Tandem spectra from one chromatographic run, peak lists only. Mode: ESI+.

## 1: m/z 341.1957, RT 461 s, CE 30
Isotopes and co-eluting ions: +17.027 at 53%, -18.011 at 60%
(72.1993, 87)|(72.7742, 83)|(107.7942, 88)|(163.5217, 87)|(217.0508, 100)

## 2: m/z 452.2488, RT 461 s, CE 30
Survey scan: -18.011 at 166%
(50.9855, 84)|(56.5688, 77)|(112.4151, 82)|(113.0602, 100)

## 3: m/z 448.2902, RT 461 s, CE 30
(81.3441, 100)|(88.1115, 92)

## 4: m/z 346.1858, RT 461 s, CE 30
(80.0218, 95)|(127.1150, 94)|(234.7623, 100)|(304.2550, 85)|(324.2601, 100)

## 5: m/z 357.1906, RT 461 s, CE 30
(55.8308, 84)|(63.0529, 76)|(81.1906, 100)|(172.9285, 89)

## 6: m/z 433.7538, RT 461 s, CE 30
(241.0075, 50)|(274.8960, 55)|(283.8592, 51)|(311.8831, 56)|(341.1780, 79)|(343.1921, 100)|(422.6878, 55)

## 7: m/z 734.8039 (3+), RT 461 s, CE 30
(184.0735, 62)|(202.1074, 38)|(269.2466, 22)|(476.3169, 34)|(485.2855, 23)|(722.8022, 88)|(723.1419, 100)|(723.4814, 78)|(795.9448, 26)|(1001.1307, 26)

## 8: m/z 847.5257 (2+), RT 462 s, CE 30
(184.0735, 100)|(235.1592, 29)|(345.8128, 26)|(524.3154, 75)|(526.3306, 95)

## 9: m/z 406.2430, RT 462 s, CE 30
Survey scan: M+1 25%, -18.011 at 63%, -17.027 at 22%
(74.9022, 84)|(81.1119, 88)|(266.2638, 100)|(314.3339, 86)|(321.3687, 87)

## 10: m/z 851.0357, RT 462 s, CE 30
(119.0854, 3)|(146.9816, 58)|(184.0728, 4)|(487.2213, 3)|(489.2366, 3)|(645.4882, 5)|(667.4692, 100)|(668.4724, 49)|(791.4609, 16)|(792.4642, 11)

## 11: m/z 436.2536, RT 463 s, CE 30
(74.9059, 24)|(149.0236, 100)|(151.1314, 25)|(303.1828, 29)|(397.3994, 31)

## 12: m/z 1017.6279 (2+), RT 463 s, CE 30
(166.1587, 47)|(202.1077, 15)|(216.1227, 34)|(298.2004, 11)|(567.3556, 10)|(999.1418, 27)|(999.6403, 100)|(1000.1356, 56)|(1000.6485, 21)|(1833.1252, 25)

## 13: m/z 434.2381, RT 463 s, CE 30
(88.1119, 100)|(103.9657, 64)|(104.9821, 73)|(212.1258, 67)|(385.6924, 72)

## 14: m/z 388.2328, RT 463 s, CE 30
(59.9543, 27)|(88.1120, 100)|(262.0355, 30)|(291.2042, 27)|(337.8399, 27)

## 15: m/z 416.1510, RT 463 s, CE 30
(53.7771, 47)|(54.2644, 47)|(56.5224, 42)|(88.1123, 100)|(114.3521, 46)|(125.4681, 45)|(188.2079, 53)|(354.5281, 45)

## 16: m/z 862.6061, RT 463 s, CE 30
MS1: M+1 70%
(184.0732, 100)|(245.3024, 3)|(295.9547, 3)|(804.5488, 6)

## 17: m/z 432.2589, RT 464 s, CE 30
(69.8878, 39)|(88.1119, 100)|(133.1493, 38)|(169.0825, 36)

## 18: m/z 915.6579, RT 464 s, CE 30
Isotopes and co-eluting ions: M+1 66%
(154.3448, 47)|(184.0738, 100)|(185.4350, 59)|(271.2207, 46)|(824.5231, 52)

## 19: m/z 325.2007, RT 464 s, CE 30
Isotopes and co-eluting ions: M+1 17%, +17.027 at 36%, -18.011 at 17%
(59.0532, 97)|(62.0158, 95)|(125.9751, 94)|(156.9600, 91)|(175.0781, 90)|(176.1306, 90)|(199.8172, 100)|(233.7410, 95)|(251.7943, 99)|(291.1459, 100)

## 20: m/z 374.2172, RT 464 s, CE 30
(50.7433, 70)|(73.8777, 67)|(88.1118, 100)|(141.2538, 83)|(153.5782, 60)|(249.0777, 68)

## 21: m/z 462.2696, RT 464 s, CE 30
(51.7590, 84)|(59.1637, 86)|(115.0745, 86)|(123.7981, 87)|(134.1222, 85)|(191.4946, 99)|(213.3414, 97)|(336.2644, 100)

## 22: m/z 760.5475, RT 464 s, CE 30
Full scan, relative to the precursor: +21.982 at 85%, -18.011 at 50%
(85.1012, 62)|(184.0737, 58)|(244.8248, 20)|(245.2081, 21)|(293.2107, 48)|(619.5308, 100)|(748.6696, 21)

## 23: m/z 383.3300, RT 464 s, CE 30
(88.1117, 24)|(104.1049, 22)|(123.1171, 27)|(169.0853, 28)|(383.3281, 100)

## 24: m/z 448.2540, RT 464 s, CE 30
(53.0448, 23)|(66.8258, 23)|(86.7008, 24)|(88.1120, 100)|(117.2021, 25)

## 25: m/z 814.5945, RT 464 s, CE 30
(86.0961, 3)|(124.9997, 3)|(133.0367, 3)|(176.8992, 2)|(184.0731, 100)|(185.0780, 3)|(617.4567, 3)|(814.5991, 4)

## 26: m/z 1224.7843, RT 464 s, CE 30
(154.1032, 62)|(184.0727, 91)|(216.1213, 100)|(285.1826, 69)|(567.3690, 78)|(587.0886, 64)|(767.3692, 72)|(822.5336, 65)

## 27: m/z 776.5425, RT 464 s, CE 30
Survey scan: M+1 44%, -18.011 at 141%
(86.0961, 23)|(146.9818, 76)|(184.0732, 100)|(331.1084, 11)|(571.4777, 21)|(593.4562, 71)|(601.5198, 23)|(629.5893, 13)|(631.0357, 12)|(717.4454, 31)

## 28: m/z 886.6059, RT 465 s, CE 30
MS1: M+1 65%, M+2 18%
(105.1169, 2)|(153.9423, 2)|(184.0522, 5)|(184.0730, 100)|(200.0984, 2)|(390.0284, 2)|(781.7719, 2)|(828.5554, 4)

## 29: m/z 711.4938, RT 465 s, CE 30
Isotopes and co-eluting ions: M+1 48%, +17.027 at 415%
(88.1142, 73)|(184.0726, 100)|(301.3379, 79)|(423.1080, 75)

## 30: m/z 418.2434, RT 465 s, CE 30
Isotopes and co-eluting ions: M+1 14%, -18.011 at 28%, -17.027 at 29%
(57.6209, 100)|(177.5277, 81)|(300.3429, 85)|(406.7946, 88)

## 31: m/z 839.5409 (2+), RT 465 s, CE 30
(173.5683, 5)|(184.0732, 100)|(185.0777, 10)|(309.5446, 5)|(656.4750, 16)|(667.4711, 5)|(668.4756, 6)|(1169.4993, 5)|(1179.2996, 5)|(1415.9194, 5)

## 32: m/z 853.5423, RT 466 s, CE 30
(125.0004, 3)|(184.0731, 100)

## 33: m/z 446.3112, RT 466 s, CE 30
(88.1122, 100)|(96.8675, 50)|(102.1275, 55)|(127.8503, 61)|(181.1462, 57)|(429.7437, 51)

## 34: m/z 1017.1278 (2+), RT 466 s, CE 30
(166.1584, 36)|(216.1228, 28)|(284.1854, 11)|(285.1799, 11)|(367.2596, 16)|(999.1406, 100)|(999.6382, 91)|(1000.1432, 14)|(1832.1249, 20)|(1833.1465, 16)

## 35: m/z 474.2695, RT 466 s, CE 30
(54.0037, 78)|(66.0730, 76)|(82.8881, 86)|(88.1116, 100)|(123.0812, 89)|(400.9204, 74)

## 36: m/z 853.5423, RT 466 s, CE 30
(123.1169, 3)|(146.9812, 4)|(184.0732, 100)|(187.8351, 3)|(669.4764, 3)|(670.4734, 4)

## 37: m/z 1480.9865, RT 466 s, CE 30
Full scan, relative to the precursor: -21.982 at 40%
(172.0910, 17)|(184.0734, 100)|(192.5865, 18)|(300.5894, 17)|(877.3549, 16)

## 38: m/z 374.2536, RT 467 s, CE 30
(74.0960, 70)|(88.1121, 100)|(94.8785, 58)|(140.0352, 57)

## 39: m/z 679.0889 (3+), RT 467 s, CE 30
(166.1600, 22)|(184.0733, 100)|(216.1238, 40)|(284.1841, 24)|(666.4323, 59)|(666.7681, 90)|(667.0985, 36)|(916.5588, 22)|(917.0671, 25)|(917.5708, 30)

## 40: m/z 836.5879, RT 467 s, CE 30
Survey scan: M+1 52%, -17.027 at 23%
(124.9997, 2)|(156.0098, 2)|(184.0730, 100)|(185.0763, 3)|(317.2671, 2)|(549.0359, 2)|(653.5132, 5)

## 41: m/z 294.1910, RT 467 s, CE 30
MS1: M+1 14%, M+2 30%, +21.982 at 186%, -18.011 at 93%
(56.8946, 93)|(68.3886, 93)|(184.0843, 84)|(185.7145, 94)|(189.0828, 94)|(191.6178, 90)|(240.7071, 100)

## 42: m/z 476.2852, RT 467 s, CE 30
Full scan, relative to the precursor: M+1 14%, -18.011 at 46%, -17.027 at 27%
(71.9840, 53)|(74.0961, 63)|(88.1118, 100)|(97.0645, 63)|(112.8575, 53)|(123.9859, 54)|(285.0345, 53)|(399.2467, 61)

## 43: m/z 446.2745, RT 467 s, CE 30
(88.1120, 100)|(95.8678, 32)|(251.2949, 33)|(362.2089, 31)

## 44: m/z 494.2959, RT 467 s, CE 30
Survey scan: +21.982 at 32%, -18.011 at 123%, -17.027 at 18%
(53.5262, 82)|(54.2952, 100)|(106.8837, 84)|(118.1719, 89)|(122.8345, 85)|(202.1109, 91)

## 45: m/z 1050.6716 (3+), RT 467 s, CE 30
(216.1229, 24)|(285.1826, 13)|(298.2014, 8)|(485.2875, 8)|(567.3626, 8)|(568.3663, 7)|(911.5938, 7)|(1050.6749, 100)|(1151.7401, 8)|(1483.4362, 8)

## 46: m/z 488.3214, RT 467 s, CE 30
(69.0366, 41)|(88.1121, 100)|(92.0734, 44)|(148.8166, 43)|(225.9607, 47)|(343.6594, 46)|(375.1378, 39)

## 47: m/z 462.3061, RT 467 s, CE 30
(61.0053, 66)|(88.1119, 100)|(102.1278, 100)|(193.1414, 84)|(196.8083, 61)|(272.2800, 70)|(322.9317, 68)

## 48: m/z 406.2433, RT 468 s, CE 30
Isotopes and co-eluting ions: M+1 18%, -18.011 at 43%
(84.7805, 78)|(88.1121, 100)|(104.8081, 80)|(244.1282, 80)|(257.0654, 74)

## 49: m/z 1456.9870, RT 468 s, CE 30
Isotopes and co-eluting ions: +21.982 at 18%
(184.0733, 100)|(259.4528, 7)|(313.3195, 6)|(384.6489, 6)|(804.5617, 8)

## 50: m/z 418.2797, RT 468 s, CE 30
(73.5601, 49)|(88.1121, 100)|(102.5886, 47)|(108.7860, 42)|(139.7934, 49)|(205.3391, 45)|(363.8354, 54)

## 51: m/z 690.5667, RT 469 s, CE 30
(86.0962, 3)|(184.0731, 100)|(355.2622, 10)

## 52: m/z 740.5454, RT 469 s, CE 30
(86.0964, 5)|(88.1119, 17)|(184.0730, 100)|(185.0761, 2)

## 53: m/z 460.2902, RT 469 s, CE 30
(88.1121, 100)|(89.9954, 52)|(119.0852, 59)|(155.1097, 52)|(159.0648, 100)|(167.0688, 49)|(383.3188, 69)

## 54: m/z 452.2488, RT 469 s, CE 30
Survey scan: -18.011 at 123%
(113.1384, 96)|(126.1250, 92)|(371.3477, 94)|(392.3300, 100)

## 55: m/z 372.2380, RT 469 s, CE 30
(52.2681, 31)|(63.3284, 31)|(79.6772, 27)|(88.1118, 100)|(100.0944, 26)|(145.9645, 32)|(168.5630, 26)|(318.6335, 27)

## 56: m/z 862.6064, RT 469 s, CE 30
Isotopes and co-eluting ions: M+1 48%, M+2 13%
(184.0425, 2)|(184.0730, 100)|(804.5535, 5)

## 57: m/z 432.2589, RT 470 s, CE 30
(59.0603, 41)|(88.1121, 100)|(90.0884, 41)|(97.0639, 41)|(188.9448, 36)|(198.0806, 37)|(396.3364, 39)|(401.6656, 41)

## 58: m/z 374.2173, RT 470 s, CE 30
(88.1120, 100)|(99.0167, 46)|(102.9217, 50)|(156.8890, 43)

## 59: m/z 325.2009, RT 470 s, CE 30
(74.7830, 94)|(74.9992, 100)|(94.1387, 96)

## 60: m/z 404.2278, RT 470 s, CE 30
(88.1120, 100)|(97.0646, 34)|(113.8553, 34)|(148.1717, 36)|(211.8213, 33)

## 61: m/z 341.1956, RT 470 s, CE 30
(88.1120, 100)|(103.5240, 80)|(118.0871, 72)|(132.4143, 70)

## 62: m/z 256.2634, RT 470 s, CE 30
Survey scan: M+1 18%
(85.5989, 14)|(101.0885, 14)|(121.7829, 16)|(147.6880, 12)|(256.2635, 100)

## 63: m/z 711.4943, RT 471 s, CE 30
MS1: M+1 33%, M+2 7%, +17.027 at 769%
(184.0719, 33)|(285.2408, 64)|(311.7785, 35)|(322.7626, 29)|(570.4626, 100)

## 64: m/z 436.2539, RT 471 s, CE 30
(53.8992, 17)|(103.0252, 16)|(149.0227, 100)|(357.9559, 21)|(408.6914, 14)

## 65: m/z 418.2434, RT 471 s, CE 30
(88.1123, 100)|(97.0647, 54)|(101.0597, 69)|(231.1087, 57)

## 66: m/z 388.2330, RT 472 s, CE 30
(88.1118, 100)|(98.9930, 22)|(140.0533, 20)|(320.9401, 20)

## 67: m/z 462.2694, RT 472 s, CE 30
(50.9855, 48)|(88.1120, 100)|(102.1280, 70)|(106.0843, 57)|(117.1361, 50)

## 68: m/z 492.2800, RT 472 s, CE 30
(69.8256, 68)|(74.5654, 60)|(77.5978, 72)|(89.6596, 61)|(102.1281, 100)|(111.6821, 73)|(142.1109, 65)|(169.2771, 78)|(437.5824, 77)

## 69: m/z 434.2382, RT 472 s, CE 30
(97.0650, 100)|(107.1590, 88)|(191.3191, 93)|(255.3611, 90)|(304.2057, 100)|(342.3876, 92)

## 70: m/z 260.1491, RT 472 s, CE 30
(53.7190, 75)|(59.3306, 87)|(66.4334, 81)|(106.8416, 79)|(136.2438, 100)|(147.5586, 77)|(204.2078, 79)|(204.2365, 85)

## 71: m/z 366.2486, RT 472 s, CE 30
(51.2281, 89)|(53.9266, 95)|(69.1491, 100)|(72.6237, 88)|(81.1449, 88)|(150.3827, 86)|(206.8522, 84)

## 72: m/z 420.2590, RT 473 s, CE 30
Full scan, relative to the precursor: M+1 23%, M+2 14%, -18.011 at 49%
(86.1020, 89)|(88.1117, 93)|(97.0647, 100)|(171.0928, 93)

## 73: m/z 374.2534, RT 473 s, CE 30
(85.4073, 52)|(88.1118, 100)|(139.2767, 50)|(179.1070, 56)|(210.2030, 50)

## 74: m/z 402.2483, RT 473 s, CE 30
(57.9435, 52)|(88.1116, 100)|(180.9586, 56)|(209.2399, 64)|(331.9979, 54)

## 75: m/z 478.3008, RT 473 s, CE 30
(59.9099, 19)|(88.1118, 100)|(144.9162, 21)|(249.2431, 19)|(292.1701, 23)|(456.3782, 20)

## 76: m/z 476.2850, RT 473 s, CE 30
(53.1313, 73)|(62.4781, 64)|(84.2239, 67)|(88.1117, 100)|(102.3782, 71)|(146.5417, 64)|(163.3641, 88)

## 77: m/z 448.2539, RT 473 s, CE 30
(58.6242, 26)|(88.1121, 100)|(97.0650, 35)|(150.8242, 26)

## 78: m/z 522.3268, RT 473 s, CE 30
(58.9837, 93)|(72.6030, 92)|(112.7253, 89)|(132.0677, 100)|(198.4464, 91)|(243.3240, 91)|(282.4685, 94)|(343.2356, 94)

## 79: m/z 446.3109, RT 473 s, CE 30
(71.9605, 29)|(88.1121, 100)|(97.0645, 30)|(170.2569, 34)|(188.5533, 29)|(332.5213, 32)

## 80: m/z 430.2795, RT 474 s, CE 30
(88.1124, 100)|(94.8288, 67)|(125.0600, 68)

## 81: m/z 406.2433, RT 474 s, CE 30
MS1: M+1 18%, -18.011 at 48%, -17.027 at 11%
(82.8872, 92)|(93.9098, 100)|(222.8201, 94)|(254.8577, 97)

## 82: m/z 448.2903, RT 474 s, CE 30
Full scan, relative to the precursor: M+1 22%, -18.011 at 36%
(85.7817, 33)|(88.1119, 100)|(93.7247, 35)|(112.7884, 35)|(195.4630, 35)|(227.6170, 38)|(297.7540, 35)

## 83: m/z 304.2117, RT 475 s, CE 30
(63.0794, 92)|(97.9301, 85)|(140.1615, 93)|(267.0100, 100)|(285.0571, 99)

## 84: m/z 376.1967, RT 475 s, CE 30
(70.0066, 72)|(113.0597, 100)|(185.8873, 70)|(362.1397, 79)

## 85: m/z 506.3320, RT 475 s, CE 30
(81.0766, 84)|(88.1121, 82)|(97.0877, 83)|(123.0800, 74)|(368.3411, 80)|(478.8976, 100)

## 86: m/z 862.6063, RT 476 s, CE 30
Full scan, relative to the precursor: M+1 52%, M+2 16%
(184.0732, 100)|(804.5556, 5)

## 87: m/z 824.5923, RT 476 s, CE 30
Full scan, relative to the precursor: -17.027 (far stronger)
(169.1930, 3)|(182.8472, 3)|(184.0732, 100)|(404.9799, 3)|(502.3312, 4)|(516.2449, 4)|(524.3104, 4)|(623.0170, 4)

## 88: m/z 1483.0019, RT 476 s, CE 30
(159.7533, 3)|(175.3340, 2)|(184.0731, 100)|(804.5518, 4)|(824.5673, 4)

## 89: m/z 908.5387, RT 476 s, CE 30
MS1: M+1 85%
(146.9820, 51)|(184.0732, 25)|(406.8715, 15)|(643.4677, 100)|(767.4630, 38)|(826.5384, 49)

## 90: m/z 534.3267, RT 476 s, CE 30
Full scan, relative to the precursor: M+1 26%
(141.0558, 90)|(152.0794, 100)|(238.9643, 77)|(350.1092, 86)

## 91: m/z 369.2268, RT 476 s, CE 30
(52.4437, 87)|(124.1270, 86)|(131.2436, 100)|(147.8521, 98)|(169.4213, 85)

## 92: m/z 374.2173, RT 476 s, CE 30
(51.8695, 89)|(89.6230, 85)|(164.6324, 84)|(174.7401, 100)

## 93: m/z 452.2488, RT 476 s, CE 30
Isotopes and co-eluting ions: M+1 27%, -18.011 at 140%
(89.0598, 100)|(239.1501, 85)|(319.0894, 63)|(337.8270, 68)

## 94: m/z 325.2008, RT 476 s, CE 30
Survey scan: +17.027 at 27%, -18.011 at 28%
(51.4227, 77)|(54.3052, 88)|(56.3829, 86)|(101.1067, 86)|(105.8107, 80)|(106.2343, 80)|(135.6303, 84)|(143.4956, 89)|(259.8535, 86)|(295.8667, 100)

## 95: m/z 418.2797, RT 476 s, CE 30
(124.9783, 88)|(160.9820, 92)|(206.8174, 100)|(279.1475, 86)|(304.1028, 90)

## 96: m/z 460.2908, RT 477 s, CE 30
(73.0433, 75)|(102.1278, 79)|(137.1354, 100)|(159.0647, 98)|(212.2065, 83)

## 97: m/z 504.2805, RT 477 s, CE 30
(54.5075, 57)|(63.4838, 58)|(63.8296, 62)|(73.7679, 66)|(88.1119, 100)|(112.6280, 63)|(176.4416, 65)|(253.7581, 59)|(265.0116, 59)|(309.3952, 59)

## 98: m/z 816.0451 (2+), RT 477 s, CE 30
(184.0731, 100)|(502.3270, 2)|(524.3105, 2)|(643.4691, 4)|(644.4698, 2)|(646.4917, 3)|(826.5299, 3)

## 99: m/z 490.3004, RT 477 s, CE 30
(71.5150, 43)|(80.3566, 56)|(88.1119, 100)|(106.2959, 42)|(135.5563, 45)|(421.9276, 49)

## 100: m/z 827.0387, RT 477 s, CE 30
(146.9816, 80)|(184.0732, 10)|(337.2738, 5)|(465.2380, 3)|(621.4882, 9)|(622.4938, 5)|(643.4691, 100)|(644.4727, 43)|(767.4611, 24)|(768.4655, 11)

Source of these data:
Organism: Caenorhabditis elegans
Acquired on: Thermo Orbitrap ID-X Tribrid
Study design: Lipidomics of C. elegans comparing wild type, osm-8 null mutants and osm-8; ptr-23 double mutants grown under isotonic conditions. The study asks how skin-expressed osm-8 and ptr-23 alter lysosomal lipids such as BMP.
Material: whole worms (day 1 adults)
Medium: NGM plates with OP50, 51 mM NaCl
Time: day 1 adult
Method: positive mode lipidomics, C18
Genotype: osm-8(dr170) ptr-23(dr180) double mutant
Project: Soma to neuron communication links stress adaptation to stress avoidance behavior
